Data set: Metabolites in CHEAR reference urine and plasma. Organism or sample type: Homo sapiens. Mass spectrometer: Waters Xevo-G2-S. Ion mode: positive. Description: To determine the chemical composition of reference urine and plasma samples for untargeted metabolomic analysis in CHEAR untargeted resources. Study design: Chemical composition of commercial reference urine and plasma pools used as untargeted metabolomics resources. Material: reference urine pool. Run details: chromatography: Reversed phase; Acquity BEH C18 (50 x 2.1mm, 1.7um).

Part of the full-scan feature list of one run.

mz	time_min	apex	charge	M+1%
102.033	2.82	9.0e2	-	-
344.228	2.84	4.4e3	1	6
349.183	2.84	3.0e3	-	-
327.203	2.84	2.3e3	-	-
141.959	2.84	8.5e2	-	-
236.940	2.86	7.7e2	-	-
182.984	2.87	1.7e3	-	-
205.960	2.89	6.7e2	-	-
274.052	2.91	1.3e3	-	-
139.994	2.91	8.6e2	-	-
219.991	2.91	7.1e2	-	-
303.887	2.91	6.2e2	-	-
372.184	2.91	5.6e2	-	-
252.058	2.92	8.1e2	-	-
182.990	2.94	1.2e3	-	-
388.249	2.96	1.1e3	-	-
252.070	2.97	2.5e3	-	-
186.979	2.97	6.6e2	-	-
286.882	2.97	5.8e2	-	-
303.878	2.99	5.8e2	-	-
141.988	2.99	5.6e2	-	-
388.241	3.02	6.0e2	-	-
287.878	3.04	6.4e2	-	-
236.947	3.06	5.7e2	-	-
303.890	3.08	7.3e2	-	-
130.155	3.09	7.4e2	-	-
416.283	3.09	6.2e2	-	-
258.890	3.09	5.7e2	-	-
388.253	3.11	7.6e3	1	7
274.038	3.11	5.6e2	-	-
182.986	3.15	1.9e3	-	-
102.037	3.15	6.0e2	-	-
290.138	3.16	1.6e4	-	-
141.984	3.16	5.9e2	-	-
130.964	3.20	5.6e2	-	-
184.985	3.23	1.0e3	-	-
138.987	3.28	5.6e2	-	-
182.983	3.30	1.9e3	-	-
287.889	3.30	8.1e2	-	-
219.992	3.30	7.0e2	-	-
290.018	3.32	8.0e2	1	30
432.277	3.33	9.4e3	1	8
433.269	3.33	8.1e2	-	-
177.965	3.33	5.9e2	-	-
432.281	3.35	9.7e3	-	-
453.206	3.35	5.4e2	-	-
186.959	3.40	2.7e3	-	-
279.099	3.40	5.5e2	-	-
102.034	3.44	1.3e3	-	-
141.981	3.46	8.4e2	-	-
290.027	3.46	8.2e2	-	-
186.981	3.47	5.8e2	-	-
252.068	3.49	2.7e3	-	-
167.012	3.49	2.0e3	-	-
303.876	3.49	6.6e2	-	-
186.951	3.51	1.8e3	1	15
257.147	3.51	7.0e2	-	-
182.997	3.51	6.2e2	-	-
258.892	3.51	6.1e2	-	-
118.085	3.51	5.4e2	-	-
306.894	3.51	5.3e2	-	-
125.986	3.52	1.5e3	-	-
219.988	3.54	8.5e2	-	-
504.335	3.54	5.4e2	-	-
130.164	3.54	5.3e2	-	-
476.309	3.56	1.1e4	1	16
481.261	3.56	1.2e3	-	-
184.983	3.56	1.1e3	-	-
205.962	3.56	8.9e2	-	-
135.995	3.56	5.6e2	-	-
481.248	3.58	1.5e3	-	-
141.985	3.59	7.8e2	1	17
286.894	3.59	5.1e2	-	-
236.935	3.61	8.6e2	-	-
556.278	3.63	1.5e3	1	36
139.995	3.63	6.6e2	-	-
102.031	3.63	5.9e2	-	-
264.194	3.64	6.6e3	-	-
265.202	3.64	7.8e2	-	-
130.160	3.66	9.0e2	-	-
306.890	3.71	6.9e2	-	-
141.953	3.71	5.8e2	-	-
130.967	3.73	1.1e3	-	-
177.967	3.73	7.6e2	-	-
236.947	3.73	5.6e2	-	-
520.331	3.77	8.2e3	1	22
525.291	3.77	1.4e3	-	-
252.081	3.77	8.7e2	-	-
303.880	3.77	8.4e2	-	-
525.268	3.77	7.4e2	-	-
322.888	3.78	8.5e2	-	-
229.141	3.78	6.5e2	-	-
219.992	3.80	8.4e2	-	-
534.311	3.80	5.2e2	-	-
303.892	3.82	6.4e2	-	-
138.990	3.83	6.9e2	-	-
205.963	3.88	9.1e2	-	-
273.168	3.92	1.0e3	-	-
290.028	3.94	9.0e2	-	-
287.885	3.94	6.8e2	-	-
